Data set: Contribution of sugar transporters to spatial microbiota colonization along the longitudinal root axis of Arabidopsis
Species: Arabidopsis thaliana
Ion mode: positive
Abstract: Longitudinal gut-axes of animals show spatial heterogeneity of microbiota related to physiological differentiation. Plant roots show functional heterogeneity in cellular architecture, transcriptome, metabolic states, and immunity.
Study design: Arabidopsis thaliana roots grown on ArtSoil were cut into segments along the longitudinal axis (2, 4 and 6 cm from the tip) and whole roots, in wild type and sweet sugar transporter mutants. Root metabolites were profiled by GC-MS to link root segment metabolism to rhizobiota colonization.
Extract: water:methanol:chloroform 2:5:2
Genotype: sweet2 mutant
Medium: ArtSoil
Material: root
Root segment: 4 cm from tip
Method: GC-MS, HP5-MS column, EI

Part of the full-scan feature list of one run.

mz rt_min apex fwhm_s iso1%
310.0 13.69 2.6e3 2 33
103.0 13.69 1.1e4 3 -
247.1 13.69 6.4e3 2 24
220.0 13.69 2.7e3 2 -
185.0 13.69 2.3e3 4 -
257.1 13.70 6.3e3 2 -
188.1 13.70 5.9e3 2 -
189.0 13.70 4.4e3 3 -
174.0 13.70 2.8e3 4 -
299.1 13.71 7.9e3 2 25
172.0 13.71 2.4e3 3 -
314.1 13.73 3.6e3 2 -
305.1 13.74 4.3e3 2 -
276.0 13.74 2.8e3 2 -
307.1 13.75 4.7e3 2 31
333.1 13.75 3.8e3 2 35
277.1 13.75 3.2e3 2 -
205.0 13.75 5.1e3 2 -
204.0 13.80 3.3e3 2 -
118.0 13.80 2.5e3 3 -
91.0 13.82 2.7e3 3 -
121.0 13.82 7.2e3 2 9
214.1 13.82 8.6e3 2 25
120.0 13.82 5.8e3 2 -
93.0 13.83 2.5e3 3 -
172.1 13.84 3.6e3 2 -
115.0 13.84 2.7e3 3 -
128.1 13.85 1.2e4 2 -
244.1 13.85 1.0e4 2 25
258.1 13.85 6.1e3 2 -
276.0 13.85 2.2e3 3 -
392.2 13.85 4.5e3 3 36
302.1 13.85 3.3e3 4 -
204.1 13.87 9.9e3 2 -
155.0 13.88 5.9e3 2 -
156.0 13.88 4.6e3 2 -
206.0 13.88 2.1e3 3 -
193.0 13.88 3.7e3 3 -
191.0 13.89 7.2e3 3 -
326.0 13.89 5.8e3 2 -
250.9 13.89 3.3e3 2 -
359.0 13.89 2.9e3 2 -
87.0 13.89 2.7e3 2 -
491.1 13.89 2.1e3 2 40
414.0 13.89 2.0e3 2 -
295.1 13.89 1.9e4 2 29
267.0 13.89 1.9e4 2 29
475.0 13.89 1.4e4 2 45
325.0 13.89 1.4e4 2 -
459.0 13.89 1.3e4 2 46
327.0 13.89 1.0e4 2 30
415.0 13.89 8.1e3 2 36
133.0 13.89 7.9e3 3 -
265.0 13.89 6.7e3 2 -
205.0 13.89 6.3e3 3 -
477.0 13.89 4.9e3 2 31
385.0 13.89 4.8e3 2 -
461.0 13.89 4.7e3 2 40
145.1 13.89 4.7e3 2 -
339.0 13.89 4.6e3 2 -
413.1 13.89 4.3e3 2 -
146.1 13.89 4.0e3 25 -
248.9 13.89 3.7e3 2 -
490.1 13.89 3.3e3 2 -
386.9 13.89 2.9e3 2 40
382.9 13.89 2.2e3 2 -
473.0 13.89 2.2e3 2 50
444.9 13.89 2.2e3 2 42
385.9 13.89 2.1e3 2 -
266.0 13.89 2.1e3 2 -
345.0 13.89 2.0e3 2 -
489.1 13.89 6.3e3 2 -
279.0 13.89 4.1e3 2 -
340.0 13.89 2.4e3 2 -
399.0 13.90 3.7e3 2 -
299.1 13.92 3.9e3 2 31
246.1 13.92 2.9e3 2 -
305.1 13.92 2.3e3 2 -
270.0 13.92 2.2e3 1 -
227.0 13.92 2.0e3 2 -
370.1 13.95 2.4e3 1 37
193.0 13.96 4.6e3 2 17
142.1 13.97 7.4e3 3 -
174.1 13.97 4.6e3 2 -
191.1 13.97 1.6e4 2 19
199.0 13.98 2.1e3 6 -
141.0 13.99 2.0e3 3 -
157.1 13.99 1.2e4 2 16
256.1 13.99 8.1e3 2 -
171.0 13.99 2.4e3 3 -
70.0 13.99 2.2e3 3 -
117.0 14.00 8.3e3 3 -
258.1 14.00 3.3e3 3 -
189.0 14.00 3.2e3 4 -
333.1 14.00 7.1e3 2 31
292.1 14.00 5.1e3 2 -
219.1 14.00 3.4e3 4 -
129.0 14.01 8.7e3 3 -
143.0 14.01 4.9e3 3 -
259.0 14.01 3.1e3 3 26
245.0 14.01 2.6e3 3 -
232.0 14.01 2.3e3 5 -
257.1 14.01 1.1e4 3 -
133.0 14.01 9.6e3 3 -
221.1 14.01 8.8e3 3 -
67.0 14.01 4.3e3 2 -
319.1 14.01 3.9e3 2 31
115.0 14.01 3.6e3 3 -
185.0 14.01 3.3e3 2 -
190.0 14.01 2.2e3 2 -
211.0 14.01 1.7e4 2 16
149.0 14.01 1.5e4 3 14
465.2 14.01 1.4e4 2 37
183.0 14.01 1.1e4 2 -
305.1 14.01 1.1e4 2 33
231.1 14.01 6.3e3 3 -
303.1 14.01 3.7e3 2 31
215.0 14.01 3.3e3 2 -
301.0 14.01 3.1e3 2 32
285.0 14.02 4.7e3 2 20
229.1 14.02 3.4e3 3 -
222.0 14.02 2.7e3 3 -
99.0 14.02 2.0e3 3 -
242.2 14.07 5.9e3 2 -
243.1 14.08 2.1e3 2 -
116.0 14.08 3.3e3 3 -
160.1 14.08 1.3e4 2 19
346.2 14.08 5.1e3 2 29
262.1 14.08 2.9e3 2 -
256.2 14.08 2.8e3 2 -
144.0 14.08 2.5e3 2 -
132.0 14.09 1.3e4 2 -
129.0 14.09 1.1e4 2 -
145.0 14.09 7.7e3 2 -
201.1 14.09 3.4e3 2 -
257.1 14.09 3.1e3 2 -
300.2 14.09 2.3e3 2 -
218.1 14.10 7.3e3 3 -
231.1 14.11 2.8e3 3 -
292.1 14.12 9.2e3 2 31
333.1 14.12 8.4e3 2 37
219.1 14.12 4.8e3 3 -
305.1 14.12 3.4e3 3 -
174.0 14.20 4.8e3 2 -
89.0 14.20 4.1e3 3 -
172.0 14.20 3.1e3 2 -
316.1 14.21 1.1e4 2 24
173.0 14.21 5.6e3 2 -
379.2 14.27 2.6e3 2 35
61.0 14.28 2.2e3 3 -
89.0 14.28 1.3e4 2 14
288.1 14.28 3.9e3 2 -
226.0 14.28 2.2e3 2 -
117.0 14.29 1.5e4 2 15
103.1 14.29 1.4e4 3 15
149.0 14.29 1.3e4 4 16
101.0 14.29 8.2e3 2 -
189.0 14.29 7.9e3 2 -
204.1 14.29 7.2e3 3 -
172.1 14.29 6.8e3 2 -
72.1 14.29 5.8e3 3 -
258.1 14.29 5.1e3 2 -
264.1 14.29 4.6e3 2 -
156.1 14.29 4.5e3 2 -
232.0 14.29 4.4e3 2 -
214.0 14.29 3.9e3 2 -
332.1 14.29 3.3e3 2 -
132.0 14.29 3.1e3 3 -
190.1 14.29 3.0e3 2 -
102.0 14.29 2.8e3 2 -
406.2 14.29 2.7e3 2 32
115.0 14.29 2.6e3 3 -
99.0 14.29 2.1e3 3 -
422.1 14.29 2.1e3 2 42
233.1 14.29 2.0e3 3 -
246.1 14.29 1.9e4 3 -
217.1 14.29 1.9e4 4 -
231.0 14.29 1.5e4 2 -
143.0 14.29 1.1e4 2 -
247.1 14.29 8.7e3 3 28
191.0 14.29 7.3e3 3 -
176.0 14.29 6.9e3 2 -
116.0 14.29 6.5e3 2 -
218.1 14.29 6.4e3 4 -
205.1 14.29 6.0e3 3 -
257.1 14.29 4.4e3 3 -
163.0 14.29 4.1e3 2 -
244.1 14.29 3.8e3 2 -
230.0 14.29 3.7e3 2 -
361.1 14.29 3.3e3 2 -
216.0 14.29 3.1e3 2 -
228.0 14.29 3.0e3 2 -
272.0 14.29 2.9e3 2 -
110.0 14.29 2.7e3 2 -
261.0 14.29 2.5e3 2 -
83.0 14.29 2.5e3 4 -
135.0 14.29 2.4e3 4 -
145.0 14.29 2.4e3 2 -
234.0 14.29 2.3e3 2 -
144.0 14.29 2.2e3 2 -
